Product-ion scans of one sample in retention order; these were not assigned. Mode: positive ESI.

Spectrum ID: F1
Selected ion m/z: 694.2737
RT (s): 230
mass/charge,RelativeIntensity
694.2726,100
588.2283,46
382.1744,17
589.2360,16
220.1185,8
207.0654,7
148.0609,6
488.2144,5
590.2404,3
326.1569,3
383.1815,2
202.1109,2
622.0231,2
489.2128,2

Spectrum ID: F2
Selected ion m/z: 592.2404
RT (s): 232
mass/charge,RelativeIntensity
592.2403,100
486.1987,60
487.2007,19
148.0613,13
220.1192,12
326.1612,4
136.0717,2
488.2003,2
202.1101,2
149.0614,2
254.1005,2
221.1232,2
107.0475,1

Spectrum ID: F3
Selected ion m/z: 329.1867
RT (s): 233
mass/charge,RelativeIntensity
270.1123,100
164.0716,56
120.0441,24
107.0488,15
271.1158,13
149.0585,12
226.0856,9
165.0739,4
272.1201,3
105.0344,3
149.0114,3

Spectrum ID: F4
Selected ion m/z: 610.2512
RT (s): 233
mass/charge,RelativeIntensity
610.2513,100
220.1186,72
238.1295,54
344.1707,42
504.2091,31
192.1256,21
345.1751,9
221.1233,9
239.1335,9
191.0936,7
505.2145,7
326.1628,7
107.0503,6
177.1128,4
297.1342,4
298.1632,3
133.0879,3
89.0569,3

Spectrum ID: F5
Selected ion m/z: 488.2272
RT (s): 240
mass/charge,RelativeIntensity
411.1443,100
429.1553,27
399.1415,26
412.1489,24
430.1578,13
339.1234,10
488.2301,9
400.1515,8
396.1242,8
320.1045,6
413.1494,6
379.1239,5
191.0681,5
307.0892,5
321.1139,5
308.1027,4
380.1240,4
411.0727,4

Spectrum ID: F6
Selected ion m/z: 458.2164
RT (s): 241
mass/charge,RelativeIntensity
381.1335,100
399.1438,38
382.1370,26
369.1334,23
400.1463,11
458.2172,9
309.1139,8
370.1361,7
366.1121,6
277.0868,6
383.1401,5
349.1064,4
291.0997,3
294.0898,3
305.1174,3
130.0646,3
137.0593,2
161.0602,2

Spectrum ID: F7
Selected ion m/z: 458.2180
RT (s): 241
mass/charge,RelativeIntensity
381.1331,100
399.1448,34
369.1326,27
382.1367,25
309.1116,10
400.1481,8
366.1093,8
370.1357,6
277.0868,6
458.2160,5
349.1066,5
294.0895,4
383.1375,3
290.0922,3
307.0992,3
291.1029,3
137.0596,3
305.1151,3

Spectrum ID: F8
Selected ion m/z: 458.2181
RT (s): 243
mass/charge,RelativeIntensity
381.1341,100
369.1334,31
399.1450,27
382.1367,24
400.1469,10
309.1119,9
366.1092,8
277.0863,7
294.0884,5
383.1377,5
245.0926,5
370.1358,4
350.1081,4
217.1036,4
458.2205,4
291.1088,4
290.1000,3
262.1025,3

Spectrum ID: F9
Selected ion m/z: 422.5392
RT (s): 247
mass/charge,RelativeIntensity
131.0017,100
149.0129,60
327.5057,30
376.5172,23
299.4861,19
297.4907,17
288.4874,17
317.9894,16

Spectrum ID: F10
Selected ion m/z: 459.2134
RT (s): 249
mass/charge,RelativeIntensity
251.0913,100
381.1340,19
252.0945,15
207.0659,8
175.0384,6
399.1451,6
369.1305,6
459.2162,2
382.1339,2

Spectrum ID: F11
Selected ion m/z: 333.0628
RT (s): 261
mass/charge,RelativeIntensity
333.0644,100
149.0599,61
105.0338,11
131.0015,6
150.0629,5

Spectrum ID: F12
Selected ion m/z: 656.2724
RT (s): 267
mass/charge,RelativeIntensity
195.0653,100
207.0656,28
656.2714,19
196.0685,12
597.1974,12
179.0713,11
147.0444,9
151.0392,7
403.1394,6
208.0678,4
175.0405,3
598.2039,3
119.0500,3

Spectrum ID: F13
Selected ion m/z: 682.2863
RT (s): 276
mass/charge,RelativeIntensity
221.0808,100
207.0653,31
682.2862,16
623.2122,15
222.0843,14
179.0701,11
147.0439,9
624.2161,5
403.1401,5
208.0683,4
177.0551,4
175.0390,3

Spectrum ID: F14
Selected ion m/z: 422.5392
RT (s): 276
mass/charge,RelativeIntensity
131.0020,100
149.0117,39
167.0210,39
338.4996,26
328.4948,22
376.5095,22
298.4930,17

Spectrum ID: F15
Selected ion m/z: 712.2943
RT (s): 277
mass/charge,RelativeIntensity
221.0807,100
712.2928,35
207.0638,21
222.0857,15
209.0795,12
653.2258,11
177.0562,9
654.2463,5
251.0982,4
223.0786,4
622.0327,4

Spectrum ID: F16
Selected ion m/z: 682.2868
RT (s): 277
mass/charge,RelativeIntensity
221.0809,100
207.0652,30
682.2855,15
623.2130,14
222.0845,13
179.0710,11
147.0439,11
624.2183,6
403.1390,4
177.0535,4
208.0689,4
175.0377,3
119.0487,2

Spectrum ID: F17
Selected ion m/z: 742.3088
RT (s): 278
mass/charge,RelativeIntensity
251.0923,100
207.0643,24
742.3038,16
252.0962,14
177.0536,8
209.0805,6
175.0422,5
683.2333,5
208.0717,4
171.0758,4
433.1428,2

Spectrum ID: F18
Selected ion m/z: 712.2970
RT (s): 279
mass/charge,RelativeIntensity
251.0912,100
207.0652,23
712.2968,17
252.0951,13
179.0706,8
147.0437,6
403.1388,6
653.2235,4
175.0381,3
208.0680,3
253.0968,2
654.2300,2

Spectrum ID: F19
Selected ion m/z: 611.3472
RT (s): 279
mass/charge,RelativeIntensity
245.1143,100
583.3259,27
296.1962,22
197.1280,22
455.2660,19
342.1828,18
395.2683,15
246.1123,13
70.0662,11
207.0679,9
492.3182,9
247.1658,9
209.0886,9
169.1285,8
198.1350,8
456.2678,7
427.2715,7
584.3247,7

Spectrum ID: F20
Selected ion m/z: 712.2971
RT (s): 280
mass/charge,RelativeIntensity
251.0914,100
207.0654,21
252.0953,15
712.2982,12
179.0701,6
147.0441,4
403.1387,4
653.2248,3
175.0388,3
253.0976,3

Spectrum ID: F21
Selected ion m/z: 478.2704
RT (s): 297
mass/charge,RelativeIntensity
333.1582,100
334.1644,29
478.2724,19
316.1323,7
198.0927,6
335.1643,5

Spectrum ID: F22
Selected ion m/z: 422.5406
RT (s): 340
mass/charge,RelativeIntensity
131.0024,100
149.0094,70
376.5117,32
240.2311,16

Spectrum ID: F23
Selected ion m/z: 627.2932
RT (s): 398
mass/charge,RelativeIntensity
624.0342,100
625.0314,19
155.0118,16
623.0355,10
542.0121,6
171.1158,6
560.0259,6
131.0877,6
385.2689,5
311.2372,5
477.9924,4
147.1154,4
157.1002,4

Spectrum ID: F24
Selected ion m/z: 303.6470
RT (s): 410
mass/charge,RelativeIntensity
184.0738,100
104.1072,39
180.9574,30
136.9313,30
112.9914,26
162.9464,23
125.0009,21
131.0007,19
216.9804,17
240.1009,16
198.9678,13
210.9680,13
228.9801,10
185.0760,10
118.9210,9
163.0179,9
91.0532,8
154.9447,8

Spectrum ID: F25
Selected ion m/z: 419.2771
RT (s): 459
mass/charge,RelativeIntensity
419.2753,100
131.0016,6
293.1401,6
149.0103,6

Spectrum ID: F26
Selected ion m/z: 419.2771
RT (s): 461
mass/charge,RelativeIntensity
419.2776,100
130.9999,5
293.1316,3
333.1609,3
149.0121,3

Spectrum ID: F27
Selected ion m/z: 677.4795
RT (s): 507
mass/charge,RelativeIntensity
677.4821,100
184.0728,17
353.2641,6
351.2234,5

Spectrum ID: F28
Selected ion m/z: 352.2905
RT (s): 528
mass/charge,RelativeIntensity
184.0730,100
264.2686,64
265.2709,13
125.0000,12
86.0967,3
256.2628,3
166.0631,2
82.0631,2

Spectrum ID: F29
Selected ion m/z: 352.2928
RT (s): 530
mass/charge,RelativeIntensity
184.0734,100
264.2687,57
124.9999,14
265.2732,12
185.0766,8
86.0959,6
82.0654,3
256.2551,2

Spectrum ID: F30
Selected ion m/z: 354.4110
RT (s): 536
mass/charge,RelativeIntensity
184.0728,100
264.2677,60
354.4077,21
125.0005,18
265.2716,10
185.0730,4
256.2660,4
86.0966,4
130.1584,3
96.0830,3

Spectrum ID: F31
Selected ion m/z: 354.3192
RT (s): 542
mass/charge,RelativeIntensity
184.0737,100
264.2690,61
125.0001,13
265.2753,12
86.0972,8
185.0792,6
82.0645,3

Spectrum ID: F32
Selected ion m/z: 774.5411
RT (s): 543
mass/charge,RelativeIntensity
184.0740,100
385.2739,29
387.2878,13
386.2784,11
185.0763,7
146.9816,6
390.2725,6
630.5547,5
599.5019,5
637.5522,4
771.5720,4
633.5222,3
81.0704,3
313.2761,3
591.5341,3
629.5601,3
392.2886,2
339.2955,2

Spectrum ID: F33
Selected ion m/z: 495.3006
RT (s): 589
mass/charge,RelativeIntensity
495.3007,100
184.0751,3
270.3105,3

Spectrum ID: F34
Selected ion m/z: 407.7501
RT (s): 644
mass/charge,RelativeIntensity
184.0722,100
163.0159,52
167.0064,49
185.0092,42

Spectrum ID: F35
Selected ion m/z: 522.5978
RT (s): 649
mass/charge,RelativeIntensity
522.5977,100
184.0763,10
520.5524,5

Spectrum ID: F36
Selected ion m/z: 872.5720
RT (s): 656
mass/charge,RelativeIntensity
872.5767,100
184.0718,7
475.2899,7
417.2479,6
649.4163,6
707.4535,5
283.9984,5
870.1080,5
765.4984,4
591.3683,4
533.3245,4
87.0430,3
99.0812,3
850.0793,3
577.5184,3
534.3356,2
265.9926,2
200.1181,2

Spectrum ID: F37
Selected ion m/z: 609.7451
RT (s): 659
mass/charge,RelativeIntensity
609.7469,100
299.3091,10
380.2557,7

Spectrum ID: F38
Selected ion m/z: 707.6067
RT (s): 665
mass/charge,RelativeIntensity
707.6065,100
705.5968,7
184.0730,6
705.8013,2

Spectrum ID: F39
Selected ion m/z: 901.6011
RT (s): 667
mass/charge,RelativeIntensity
901.5964,100
475.2871,7
417.2440,5
649.4100,5
707.4557,5
305.9825,4
899.6289,4
899.1165,4
533.3287,4
591.3675,4
765.4890,3
823.5397,3
200.1230,3
708.4626,3
87.0448,3
415.2315,3
879.0837,2
184.0747,2

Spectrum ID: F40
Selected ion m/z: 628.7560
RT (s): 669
mass/charge,RelativeIntensity
628.7589,100
380.7464,7

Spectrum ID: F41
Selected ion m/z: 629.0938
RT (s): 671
mass/charge,RelativeIntensity
629.0927,100
389.2498,9
447.2963,5

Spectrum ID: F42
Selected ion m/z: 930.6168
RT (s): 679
mass/charge,RelativeIntensity
930.6165,100
184.0722,18
649.4105,8
533.3300,5
707.4583,5
765.5001,5
475.2917,4
760.5807,4
708.4668,4
87.0432,3
157.1238,3
305.9740,3
881.5795,3
761.5892,2
591.3641,2
928.1419,2
417.2482,2
823.5281,2

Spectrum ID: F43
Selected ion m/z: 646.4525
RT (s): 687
mass/charge,RelativeIntensity
117.0905,100
337.1041,85
389.2542,81
505.3297,81
447.2936,80
409.2619,78
475.2955,75
186.1264,73
621.4155,72
359.2033,71
563.3711,69
417.2449,68
371.2384,65
467.8147,63
467.3093,58

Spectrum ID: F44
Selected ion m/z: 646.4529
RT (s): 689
mass/charge,RelativeIntensity
264.2680,100
87.0447,67
447.2908,55
510.3295,48
603.4114,47
554.3683,40
429.2851,39
632.4250,38
389.2543,37
467.3072,36

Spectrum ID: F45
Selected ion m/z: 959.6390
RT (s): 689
mass/charge,RelativeIntensity
959.6415,100
788.5573,10
957.1517,7
591.3694,7
957.6634,6
707.4613,5
765.4968,5
649.4135,4
475.2893,4
823.5450,3
824.5533,3
729.4862,3
417.2531,3
789.5502,3
782.5633,3
881.5723,3
157.1228,2
146.9697,2

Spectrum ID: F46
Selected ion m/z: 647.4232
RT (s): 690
mass/charge,RelativeIntensity
647.4235,100
337.1052,12
645.5451,12
264.2700,9
632.4259,7
423.2558,6
475.2846,6
417.2425,6
621.4141,6
438.8000,5

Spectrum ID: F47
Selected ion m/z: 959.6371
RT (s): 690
mass/charge,RelativeIntensity
959.6396,100
729.4792,10
788.5632,9
789.5558,6
200.1195,6
707.4599,5
649.4107,5
533.3347,5
823.5389,5
957.6711,5
591.3633,4
359.2023,4
791.5458,4
99.0812,4
475.2873,3
765.5096,3
939.6138,3
417.2540,3

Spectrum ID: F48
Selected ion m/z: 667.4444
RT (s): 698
mass/charge,RelativeIntensity
667.4453,100
652.1024,7
568.3556,5
533.3282,5
651.7690,5
203.1286,5
505.3477,4
651.4327,4
452.2853,4

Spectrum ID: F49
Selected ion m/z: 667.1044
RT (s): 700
mass/charge,RelativeIntensity
667.1037,100
475.2885,9
651.4346,9
652.0992,6
331.2090,5
649.4234,5
651.7668,4
409.2686,4
417.2462,4
533.3292,4
438.2914,4
447.2965,4

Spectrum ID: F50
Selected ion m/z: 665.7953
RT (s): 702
mass/charge,RelativeIntensity
394.2430,100
651.4365,91
423.7637,83
533.3224,80
117.0916,70
417.2404,63
359.1995,57
423.2649,54
447.2918,50
621.4088,50
651.7712,48
649.4044,47
505.3376,45

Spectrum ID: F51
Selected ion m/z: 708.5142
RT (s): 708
mass/charge,RelativeIntensity
663.4536,100
607.3914,84
551.3260,74
495.2658,67
664.4572,53
608.3954,37
552.3307,33
496.2692,19
439.2024,18
665.4506,9
609.3933,7
708.5150,6
553.3344,5
705.4678,4
496.2268,4
497.2813,3
645.5928,3
551.2393,2

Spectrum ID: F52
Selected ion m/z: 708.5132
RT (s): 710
mass/charge,RelativeIntensity
607.3927,100
551.3293,79
663.4534,75
495.2665,69
608.3939,47
664.4557,38
552.3327,33
496.2690,17
665.4604,15
439.2009,9
609.3915,7
607.3206,6
705.4648,4
551.2571,4
553.3311,4
440.2127,3
706.1241,3
644.5892,3

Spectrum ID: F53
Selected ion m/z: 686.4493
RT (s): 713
mass/charge,RelativeIntensity
686.4525,100
670.7750,5
683.4243,5
423.2678,5
684.4411,5
591.3790,4
135.0027,4
510.3209,4
533.3298,4
115.9653,4
539.3479,3
394.2468,3
684.9457,3
487.3190,3

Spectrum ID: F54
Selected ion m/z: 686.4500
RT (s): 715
mass/charge,RelativeIntensity
686.4503,100
671.1166,8
452.2931,5
475.2924,4
670.7766,4
394.2451,4
649.4060,4
481.3091,4
539.3533,3
539.8478,3
510.2931,3
533.3306,3
598.3869,3
626.4024,3
385.2392,3
423.2594,2
683.4263,2
684.4620,2

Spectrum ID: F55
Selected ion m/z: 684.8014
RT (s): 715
mass/charge,RelativeIntensity
452.2885,100
670.7853,94
423.2621,94
475.2958,66
671.1150,60
534.3315,56
394.7442,53
359.2007,48
533.3270,45

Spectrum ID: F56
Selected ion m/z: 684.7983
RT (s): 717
mass/charge,RelativeIntensity
670.7746,100
671.1219,81
671.4503,78
423.2633,63
533.3283,56
591.3692,55
650.4135,46
671.7957,43
539.3458,39
510.3258,39
568.8688,35
452.2816,35
568.3761,33
394.2387,33
481.3093,33
649.4227,32

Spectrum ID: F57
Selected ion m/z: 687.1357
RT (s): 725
mass/charge,RelativeIntensity
687.1336,100
685.4301,21
467.3209,6
409.2718,6
679.8544,4
496.8311,4

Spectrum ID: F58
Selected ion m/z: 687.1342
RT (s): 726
mass/charge,RelativeIntensity
687.1359,100
685.4370,26
615.4896,6
475.2931,6
447.2920,5
409.2675,5
467.3080,5
157.1088,5
438.2960,5
616.5076,5

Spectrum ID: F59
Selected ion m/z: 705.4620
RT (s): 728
mass/charge,RelativeIntensity
705.4650,100
641.5115,13
481.3133,7
690.1284,6
510.3355,5
690.4685,5
690.7901,5
642.5078,4
417.2429,4
475.2917,4

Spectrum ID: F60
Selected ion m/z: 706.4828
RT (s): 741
mass/charge,RelativeIntensity
706.4826,100
706.1454,71
706.8170,61
705.4668,29
705.8041,24
706.0503,5
706.2529,5
705.5728,4

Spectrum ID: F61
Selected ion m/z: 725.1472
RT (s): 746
mass/charge,RelativeIntensity
725.1471,100
685.4335,7
510.3288,6
709.4796,5
481.2998,5
686.4312,5
533.3347,4

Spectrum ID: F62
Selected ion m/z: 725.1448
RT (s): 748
mass/charge,RelativeIntensity
725.1450,100
685.4333,9
709.8146,9
649.4158,5
709.4763,5
706.4662,5
591.3630,4
481.3121,4
423.7644,4
706.1707,4

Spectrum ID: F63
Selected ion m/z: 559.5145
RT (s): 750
mass/charge,RelativeIntensity
559.5187,100
132.9888,6

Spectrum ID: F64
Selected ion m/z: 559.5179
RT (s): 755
mass/charge,RelativeIntensity
559.5164,100
135.0044,7

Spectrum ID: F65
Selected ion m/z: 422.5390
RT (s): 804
mass/charge,RelativeIntensity
131.0019,100
149.0143,37
393.9735,22
246.9053,19
167.0214,19
377.0129,15

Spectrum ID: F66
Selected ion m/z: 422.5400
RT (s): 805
mass/charge,RelativeIntensity
131.0003,100
149.0124,71
167.0228,31
393.9758,25
112.9900,20

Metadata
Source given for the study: food metagenome
Mass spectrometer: maXis
Preparation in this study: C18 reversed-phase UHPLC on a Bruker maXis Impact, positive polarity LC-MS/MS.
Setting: food
Method: maXis Impact C18 RP-UHPLC positive mode
Material: salmon
Title: GFOP CMI workshop test data
